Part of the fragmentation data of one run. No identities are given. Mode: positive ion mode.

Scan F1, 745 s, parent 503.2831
# m/z;intensità
96.9229;233
112.0488;113
128.9518;216
134.9985;219
160.0570;116
161.8020;154
162.0499;178
172.9777;164
184.8872;195
190.9102;140
216.9280;182
219.0579;209
225.1188;182
231.0297;134
232.9857;113
235.0230;134
242.8799;134
245.0378;144
257.0972;164
275.1308;168
278.9954;116
298.0327;154
312.9929;147
324.9100;168
341.1900;127
353.2239;151
411.3250;154
438.0057;147
457.2750;298
458.2881;171
459.3010;161
498.9666;209
500.3752;161
501.1892;127
501.3898;158
503.2860;1000

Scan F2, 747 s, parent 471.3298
# m/z;intensità
80.9449;99
87.1046;150
90.9759;171
107.9710;177
117.0569;138
134.0180;180
135.0032;120
158.9676;132
180.8726;87
184.9103;117
186.9133;279
200.9093;219
200.9595;219
203.0592;129
233.9700;138
235.9903;132
236.9930;90
246.9773;141
261.1035;120
267.1057;114
290.0603;129
306.1313;123
338.1570;123
344.2264;108
359.0690;129
379.1439;144
411.1118;102
414.6785;135
425.3027;147
433.3508;147
439.6927;141
443.7075;111
469.3115;180
469.3896;254
469.5526;93
471.3289;1000

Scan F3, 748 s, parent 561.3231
# m/z;intensità
90.9795;151
120.9840;118
145.8102;113
158.9673;113
183.0658;139
184.9884;146
189.0142;104
209.0768;102
226.9484;164
231.0689;95
233.1191;116
238.9490;109
248.1247;118
255.2168;116
263.2338;109
276.8247;151
288.1603;141
294.9384;109
335.3913;104
348.9739;102
376.9479;120
397.1928;123
405.1917;123
420.6863;167
431.3249;125
437.1910;127
457.2806;120
515.3184;343
516.3309;238
523.0093;130
537.3583;111
541.7679;100
559.2905;104
559.3842;736
559.5173;942
561.3250;1000

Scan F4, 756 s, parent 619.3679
# m/z;intensità
132.9895;104
134.9959;134
136.1115;122
158.9614;138
161.0289;127
169.0806;127
206.8950;111
216.9225;115
242.2789;93
253.1059;91
256.8960;122
258.9520;104
267.2317;129
268.9632;93
309.1358;97
315.1977;109
319.0598;111
326.7862;100
347.0118;104
348.9846;104
401.9008;100
422.2366;120
433.4614;124
472.3208;109
480.9527;102
482.1872;124
485.4008;118
487.2858;136
527.0854;102
573.3574;124
574.3725;113
579.0220;95
616.3651;106
616.5921;106
617.4189;204
619.3646;1000

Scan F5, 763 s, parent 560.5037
# m/z;intensità
80.9500;158
90.9756;103
107.0822;121
144.9926;119
157.1203;125
157.9936;114
158.9696;185
168.1126;152
226.9563;105
235.0774;127
249.0677;97
264.2723;103
267.2738;123
268.8197;116
272.2527;112
280.2613;108
282.8095;110
352.7986;149
379.1874;97
381.0494;108
402.2394;145
405.3592;103
420.6612;147
449.2926;149
458.2909;116
460.3571;114
470.3268;112
470.3829;99
476.9979;105
507.8364;108
515.3152;187
516.3167;246
517.4229;116
518.9749;99
524.1548;103
560.5062;1000

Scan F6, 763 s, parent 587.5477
# m/z;intensità
96.9188;112
132.9848;93
155.9166;89
158.9646;112
216.9223;95
217.0760;133
218.0260;108
226.9527;108
235.0164;85
243.2854;100
256.9108;131
256.9565;79
290.9335;91
296.8665;139
313.2209;112
315.2364;95
323.1632;108
329.2630;102
337.9393;129
353.2867;143
371.9085;120
386.1730;89
415.1428;137
418.9343;93
420.2658;116
421.2812;116
425.9781;87
492.9318;116
500.4453;83
511.9570;112
522.5132;114
523.3268;83
543.3600;93
567.3715;122
585.4501;149
587.5451;1000

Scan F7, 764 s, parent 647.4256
# m/z;intensità
88.0473;155
117.0908;684
134.0227;133
175.1296;120
177.1192;165
186.1236;467
200.1199;286
203.1247;316
206.1416;127
216.9194;263
221.1420;129
226.9548;163
229.1388;127
233.1737;190
235.1653;165
244.1648;129
258.1555;153
261.1697;122
264.1820;125
285.1035;129
286.8482;147
321.2215;145
322.1913;125
365.2408;151
438.2786;127
467.2916;122
514.9731;133
517.3857;133
554.3680;127
578.5067;133
583.0984;159
611.3795;131
629.4462;157
647.4257;1000

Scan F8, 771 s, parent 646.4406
# m/z;intensità
87.0432;866
157.1230;529
158.9652;412
175.1280;571
200.1207;647
203.1213;437
226.9506;882
233.1719;420
243.8410;571
255.1532;1000
258.1605;958
266.9232;546
269.2406;487
282.1917;580
284.1754;412
301.2014;487
322.7242;496
324.8847;428
340.9695;428
372.9618;445
394.2506;445
401.2398;479
412.8552;420
418.2515;412
422.9684;420
452.7887;437
455.0630;571
475.2721;555
487.2862;513
490.2482;546
504.9919;437
509.0158;412
529.7132;672
586.9996;420
637.2121;555
643.5643;571

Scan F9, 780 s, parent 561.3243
# m/z;intensità
105.0026;93
138.1344;77
143.0274;114
160.0393;130
262.2527;111
264.2733;75
310.3116;107
346.9492;52
355.9825;136
458.2745;86
465.2114;120
515.3176;152
516.3212;102
517.3195;70
519.0209;59
531.5037;75
556.7875;134
558.4304;118
558.6465;100
559.2857;143
559.3813;857
559.5192;200
561.3242;1000

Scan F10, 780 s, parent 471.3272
# m/z;intensità
115.0715;111
117.9618;109
336.0833;68
339.1953;142
427.2720;70
469.4022;121
471.3293;1000

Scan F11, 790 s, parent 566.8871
# m/z;intensità
83.0596;75
90.0771;109
90.9769;226
158.9653;650
158.9894;151
161.1145;62
184.8846;160
185.1529;70
200.9535;64
215.1267;90
216.0957;90
226.8752;81
226.9141;149
226.9502;1000
227.9634;90
243.0216;115
256.9785;68
262.9107;100
270.9780;90
282.2789;98
284.2988;126
302.8763;113
303.8249;62
306.8852;102
310.3108;94
312.3170;122
312.9356;81
324.9018;79
327.3393;64
346.3599;85
358.2656;77
362.9247;113
373.1550;79
479.3141;90
496.7429;90
565.2705;94

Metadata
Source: Mus musculus
Mass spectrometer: maXis
Preparation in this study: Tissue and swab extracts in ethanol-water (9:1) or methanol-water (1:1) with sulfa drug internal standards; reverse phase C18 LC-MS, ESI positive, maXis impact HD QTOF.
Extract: methanol-water (1:1)
Sex: female
Genotype: specific pathogen free
Health: healthy
Method: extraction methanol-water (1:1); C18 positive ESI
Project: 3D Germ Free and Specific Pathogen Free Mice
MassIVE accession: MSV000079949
